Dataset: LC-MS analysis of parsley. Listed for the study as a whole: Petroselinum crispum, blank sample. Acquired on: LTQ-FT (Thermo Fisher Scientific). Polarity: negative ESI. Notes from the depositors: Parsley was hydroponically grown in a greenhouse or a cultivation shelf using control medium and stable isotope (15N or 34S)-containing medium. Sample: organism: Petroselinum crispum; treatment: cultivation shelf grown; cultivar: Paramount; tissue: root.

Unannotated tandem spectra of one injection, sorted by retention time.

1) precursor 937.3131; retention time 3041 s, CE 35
**> 30 %** 893.4196 / 907.2574 / 919.2383
**5–30 %** 401.9085 / 417.1904 / 531.2280 / 546.6747 / 567.3906 / 590.1053 / 612.4930 / 645.3599 / 683.2413 / 739.4382 / 741.7979 / 817.2852 / 819.5771 / 827.5560 / 849.2996 / 860.2761 / 877.0549 / 901.7300 / 917.6553
**≤ 5 %** 306.3466 / 372.0579 / 380.1736 / 439.4152 / 521.0820 / 581.3743 / 626.2499 / 707.4244 / 755.3523 / 775.6498 / 789.0002 / 796.7034 / 821.3511 / 889.5051

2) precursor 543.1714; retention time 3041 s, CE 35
**> 30 %** 341.2245 / 387.2850 / 461.0942 / 471.1721 / 481.0764 / 497.1786 / 499.2377 / 505.5444 / 525.3931
**5–30 %** 240.9279 / 255.0928 / 287.1459 / 306.1462 / 319.1179 / 329.2816 / 353.2484 / 363.4096 / 399.6641 / 413.0106 / 439.1924 / 461.7956 / 466.4494 / 485.4849 / 508.1752 / 515.2519 / 528.3682 / 534.8909

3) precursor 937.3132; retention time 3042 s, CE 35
**> 30 %** 561.4705 / 741.3099 / 907.4984 / 919.2340
**5–30 %** 361.0627 / 399.1138 / 400.4621 / 403.0132 / 417.3882 / 477.9342 / 521.3745 / 525.1316 / 531.4812 / 541.0767 / 543.0856 / 549.5433 / 565.3911 / 600.2617 / 613.5046 / 621.0579 / 625.4608 / 669.4080 / 709.4753 / 725.1749 / 727.1834 / 757.4089 / 775.2847 / 795.4303 / 815.8171 / 832.6516 / 849.3624 / 877.3898 / 887.4688 / 890.1949 / 891.4371 / 892.2884

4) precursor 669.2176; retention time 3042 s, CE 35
**> 30 %** 311.0505 / 339.1314
**5–30 %** 295.1590 / 309.1659 / 313.2101 / 324.1610 / 325.1677 / 327.1418 / 609.2556 / 639.3096 / 651.3155
**≤ 5 %** 280.1872 / 281.2101 / 283.0574 / 293.2018 / 294.2636 / 296.1609 / 297.2281 / 312.0491 / 343.1528 / 621.2612 / 636.2901 / 646.8358 / 654.2769

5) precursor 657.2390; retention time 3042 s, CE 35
**> 30 %** 613.3776

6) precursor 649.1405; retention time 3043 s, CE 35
**> 30 %** 473.4578
**5–30 %** 204.2558 / 271.9332 / 312.0977 / 441.3759 / 471.2473 / 472.2157 / 504.4084 / 517.5474 / 561.4368 / 572.4182 / 588.7498 / 604.3044 / 605.1092 / 605.7516 / 607.1235 / 616.4333 / 618.5637 / 631.5585
**≤ 5 %** 337.3920 / 346.2904 / 355.3842 / 377.3593 / 395.1891 / 440.4346 / 445.3067 / 453.2994 / 486.9875 / 543.3654 / 563.2971 / 586.4492 / 589.3736 / 613.5389 / 615.3892 / 630.6545 / 634.5283

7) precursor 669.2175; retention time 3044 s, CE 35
**> 30 %** 311.0866
**5–30 %** 295.0854 / 309.0975 / 313.1830 / 324.2257 / 325.2464 / 327.2580 / 339.1389 / 609.2513 / 621.2297 / 639.3785 / 651.3281
**≤ 5 %** 251.1788 / 278.1560 / 279.3006 / 280.1765 / 283.2838 / 291.1726 / 296.2175 / 297.2820 / 312.1524 / 343.0820 / 515.3985 / 623.2358 / 654.2315

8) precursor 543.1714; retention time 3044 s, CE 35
**> 30 %** 197.0813 / 247.2803 / 257.3188 / 271.0784 / 423.3490 / 442.9341 / 499.2654 / 524.8445
**5–30 %** 380.2167 / 410.9805 / 412.3441 / 425.4423 / 439.4944 / 462.8493 / 475.4023 / 481.3559 / 533.7976

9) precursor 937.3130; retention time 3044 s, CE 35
**> 30 %** 907.3137 / 919.4006
**5–30 %** 311.0558 / 357.4390 / 387.2890 / 444.4128 / 466.0986 / 531.3408 / 561.3103 / 617.4827 / 631.0547 / 727.4414 / 739.4467 / 757.4705 / 758.4484 / 761.2376 / 775.2441 / 807.3536 / 814.3873 / 815.4550 / 821.1883 / 825.7177 / 849.4221 / 872.4699 / 873.7166 / 889.5574 / 891.2277 / 892.9662 / 893.6954 / 905.8417 / 914.0860 / 914.8265 / 917.2591
**≤ 5 %** 449.4524 / 548.1248 / 850.1987

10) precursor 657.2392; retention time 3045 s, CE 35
**> 30 %** 613.3298

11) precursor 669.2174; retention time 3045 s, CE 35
**> 30 %** 311.1137 / 339.2260
**5–30 %** 295.2032 / 309.1418 / 313.2060 / 324.1804 / 325.2210 / 327.1119 / 609.3444 / 639.3524 / 651.2348
**≤ 5 %** 269.2353 / 279.1255 / 280.1417 / 283.3000 / 293.1462 / 294.1703 / 296.1370 / 297.2386 / 312.2665 / 343.1077 / 621.3771 / 623.4175 / 636.3541 / 654.3851

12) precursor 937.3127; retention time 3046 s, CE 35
**> 30 %** 561.1656 / 757.4553 / 849.2224 / 907.4641 / 919.2125
**5–30 %** 337.7343 / 371.3045 / 379.4144 / 387.0373 / 399.2795 / 416.9598 / 419.6693 / 489.3553 / 525.4557 / 530.0476 / 531.2162 / 543.4971 / 557.2064 / 581.3466 / 615.0869 / 687.6966 / 703.0143 / 727.5135 / 739.3439 / 775.7107 / 785.5015 / 851.3149 / 857.1809 / 862.1478 / 863.2615 / 875.4619 / 877.2627 / 891.3839 / 893.0884 / 893.8103 / 917.3651

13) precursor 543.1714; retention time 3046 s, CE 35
**> 30 %** 205.0731 / 497.1846 / 499.4959 / 525.3622
**5–30 %** 241.0584 / 243.0638 / 337.2650 / 386.9645 / 411.3621 / 443.6822 / 483.3150 / 485.8423 / 523.7409 / 528.3391 / 529.4040

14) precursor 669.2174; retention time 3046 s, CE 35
**> 30 %** 311.1197 / 339.1409
**5–30 %** 295.1516 / 309.1776 / 312.1538 / 313.1478 / 324.1449 / 325.1590 / 327.2032 / 340.2004 / 639.2626 / 640.4213 / 651.2392 / 652.3068
**≤ 5 %** 265.1642 / 280.1702 / 281.0683 / 282.1372 / 283.2802 / 293.2747 / 294.1868 / 296.1061 / 297.1037 / 307.1567 / 314.2494 / 326.2193 / 328.2839 / 343.1571 / 609.2731 / 610.3543 / 621.2964 / 622.4398 / 654.2956

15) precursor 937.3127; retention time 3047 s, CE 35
**> 30 %** 538.1532 / 561.2713 / 625.3133 / 758.4730 / 894.4905 / 907.0256 / 907.8702 / 908.4938 / 918.9981 / 920.3407
**5–30 %** 387.2802 / 388.3331 / 403.4659 / 504.4467 / 506.0887 / 521.3355 / 525.2705 / 526.4029 / 531.5617 / 544.2643 / 562.2345 / 678.0668 / 728.5109 / 740.2468 / 741.3353 / 757.4084 / 775.3396 / 790.2109 / 797.3508 / 809.1258 / 832.5045 / 850.6365 / 868.5763 / 876.3142 / 877.4213 / 878.5070

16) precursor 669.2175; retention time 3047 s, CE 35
**> 30 %** 311.0594
**5–30 %** 295.1156 / 309.1995 / 313.1791 / 324.1315 / 325.1090 / 327.2269 / 339.1418 / 639.2706 / 651.3245
**≤ 5 %** 221.0806 / 268.1198 / 275.2960 / 280.1990 / 281.1483 / 283.2535 / 294.1420 / 296.2061 / 297.1793 / 312.1909 / 609.4037 / 621.2443 / 623.1828 / 636.3019 / 654.3976

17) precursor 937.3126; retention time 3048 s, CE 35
**> 30 %** 561.2618 / 757.4246 / 907.2949 / 919.3954
**5–30 %** 531.1069 / 543.1251 / 565.2668 / 601.1499 / 679.0220 / 723.0004 / 727.2850 / 737.6585 / 740.3346 / 741.4415 / 756.7763 / 797.3008 / 816.1078 / 817.1514 / 843.5277 / 849.3599 / 877.3638 / 893.2650 / 906.2884 / 917.1246
**≤ 5 %** 340.0658 / 417.4991 / 535.4370 / 584.5431 / 630.3752 / 644.9891 / 686.3705 / 760.2694 / 863.3397 / 869.5943 / 875.0081 / 888.6949

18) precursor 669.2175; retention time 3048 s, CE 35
**> 30 %** 311.0588
**5–30 %** 295.1467 / 296.1606 / 309.1986 / 312.1011 / 313.1520 / 324.1882 / 325.1927 / 327.1661 / 339.1289 / 340.1968 / 639.2354 / 640.2559 / 651.2516 / 652.3779
**≤ 5 %** 279.1688 / 280.2773 / 281.1848 / 283.1923 / 294.1573 / 297.1944 / 314.1434 / 326.1727 / 328.2201 / 609.2943 / 610.3414 / 621.2180 / 622.2769

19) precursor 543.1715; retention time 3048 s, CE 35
**> 30 %** 279.0723 / 283.0647 / 313.3707 / 334.9855 / 393.1824 / 443.3027 / 454.9475 / 461.4156 / 481.1599 / 513.2748 / 515.1125 / 524.2027 / 525.2192 / 528.5670
**5–30 %** 304.2601 / 451.5538

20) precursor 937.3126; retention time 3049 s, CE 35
**> 30 %** 538.3254 / 728.2450 / 758.3686 / 894.3918 / 908.4128 / 920.1083
**5–30 %** 273.8380 / 387.2003 / 408.8943 / 486.2888 / 531.2318 / 561.2009 / 562.3137 / 621.4133 / 663.7000 / 740.3739 / 742.1896 / 746.3649 / 767.0198 / 800.0967 / 809.3849 / 813.4720 / 817.2441 / 843.0293 / 850.2969 / 856.2892 / 876.1449 / 906.5106 / 911.1812 / 916.4224
**≤ 5 %** 506.1964 / 533.3458 / 602.2456 / 711.3533 / 727.5473 / 835.4184

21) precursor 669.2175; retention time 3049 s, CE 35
**> 30 %** 311.0762
**5–30 %** 295.0994 / 309.1264 / 310.3090 / 313.2529 / 324.1520 / 325.1642 / 327.1675 / 339.2167 / 609.3878 / 639.2473 / 651.2770
**≤ 5 %** 269.1619 / 279.2775 / 280.0788 / 281.1035 / 291.0305 / 294.1636 / 296.1148 / 297.1865 / 312.2916 / 343.0507 / 621.3946 / 633.1100 / 636.2202 / 654.2092

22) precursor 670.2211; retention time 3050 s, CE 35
**> 30 %** 311.0386
**5–30 %** 295.1691 / 296.1612 / 309.2269 / 312.1122 / 313.2313 / 324.2642 / 325.1985 / 327.1585 / 328.2543 / 339.1355 / 340.2255 / 639.2494 / 640.3683 / 651.2155 / 652.2855
**≤ 5 %** 280.0927 / 281.2472 / 283.2214 / 294.1775 / 297.1433 / 314.2156 / 326.1482 / 609.2852 / 610.3226 / 621.2889 / 622.1984 / 654.2759

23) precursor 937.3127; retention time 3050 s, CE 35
**> 30 %** 561.1749 / 757.3543 / 907.3572 / 919.2285
**5–30 %** 397.3202 / 403.2319 / 417.2823 / 531.4894 / 595.2755 / 683.1494 / 688.9162 / 711.5235 / 727.3175 / 741.4705 / 758.4094 / 759.2429 / 772.3186 / 779.7789 / 795.3499 / 817.4461 / 821.2961 / 831.0359 / 841.7224 / 859.5872 / 876.3676 / 882.9847 / 892.8325 / 893.5008 / 906.4706 / 917.7096
**≤ 5 %** 504.2928 / 546.2435 / 629.1716 / 789.0408 / 891.2311 / 901.2470

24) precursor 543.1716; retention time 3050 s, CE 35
**> 30 %** 256.2727 / 411.3534 / 479.3115 / 483.3804 / 507.0890 / 525.1248
**5–30 %** 448.3992 / 496.6999 / 499.0769

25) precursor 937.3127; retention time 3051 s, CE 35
**> 30 %** 538.1512 / 562.2808 / 757.1752 / 894.3856 / 908.5084 / 920.0743
**5–30 %** 375.1540 / 499.2112 / 503.8010 / 548.4313 / 561.2592 / 609.0518 / 668.4935 / 679.2092 / 683.7319 / 696.2574 / 698.4153 / 726.4152 / 728.6786 / 738.3522 / 740.4205 / 742.4910 / 758.3441 / 762.3549 / 771.0784 / 789.5999 / 798.5178 / 804.2924 / 809.3040 / 818.3323 / 832.4820 / 839.6253 / 879.2234 / 896.4182 / 902.0206 / 920.7899

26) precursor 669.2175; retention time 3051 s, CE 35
**> 30 %** 311.0887
**5–30 %** 295.0540 / 309.1522 / 313.1048 / 324.1783 / 325.2348 / 327.2325 / 339.2451 / 609.3113 / 639.3405 / 651.3875
**≤ 5 %** 251.1637 / 280.1229 / 283.2859 / 294.2133 / 296.1111 / 297.1928 / 307.0059 / 310.1137 / 312.3644 / 621.3510 / 654.4275

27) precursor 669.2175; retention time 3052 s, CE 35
**> 30 %** 311.1464
**5–30 %** 295.1611 / 296.1187 / 309.1776 / 310.3228 / 312.1004 / 313.2263 / 324.3172 / 325.1565 / 327.2491 / 328.2113 / 339.1935 / 340.1868 / 639.3051 / 640.3726 / 651.2175 / 652.3224
**≤ 5 %** 279.0955 / 280.1657 / 281.1033 / 282.1906 / 283.1495 / 294.2620 / 297.1570 / 307.2250 / 314.1021 / 326.3661 / 343.3416 / 357.1443 / 609.2422 / 610.2665 / 621.2877 / 622.3267 / 624.2321 / 655.3820

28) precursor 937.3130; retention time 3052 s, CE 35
**> 30 %** 561.2839 / 727.3406 / 757.2636 / 907.4113 / 919.1957
**5–30 %** 306.2006 / 387.3152 / 390.4286 / 399.2294 / 417.2440 / 494.2667 / 531.1332 / 537.7584 / 543.2351 / 548.3809 / 600.0919 / 651.2441 / 664.2858 / 741.5466 / 745.2707 / 775.7413 / 789.4921 / 816.6996 / 841.2889 / 849.4227 / 851.5562 / 857.4240 / 876.2385 / 877.5132 / 889.6769 / 893.4127 / 906.5568 / 917.2946 / 920.0768
**≤ 5 %** 421.3271 / 839.0642

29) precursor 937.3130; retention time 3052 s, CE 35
**> 30 %** 538.1564 / 561.2283 / 562.3293 / 894.4583 / 908.4797 / 920.4500
**5–30 %** 313.3184 / 387.4320 / 388.2314 / 409.2414 / 486.4092 / 504.3479 / 531.4734 / 545.0078 / 617.5640 / 653.2075 / 687.2189 / 694.2762 / 704.2572 / 727.1005 / 757.1918 / 758.3478 / 776.1898 / 790.2356 / 818.4086 / 826.9307 / 842.5411 / 848.3696 / 850.6103 / 858.6823 / 876.0298 / 878.5223 / 902.3786 / 910.3278 / 912.2231 / 919.6679

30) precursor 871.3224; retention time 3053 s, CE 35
**> 30 %** 272.1396 / 306.1393 / 564.3403 / 742.2801 / 853.1754
**5–30 %** 254.1287 / 288.1673 / 291.2336 / 546.1645 / 598.3135 / 724.1336
**≤ 5 %** 275.2576 / 316.3713 / 325.1763 / 339.1515 / 378.0226 / 435.2792 / 527.6758 / 580.2998 / 613.3621 / 717.4306 / 740.8176 / 809.5190 / 827.3723 / 835.2506 / 853.9361
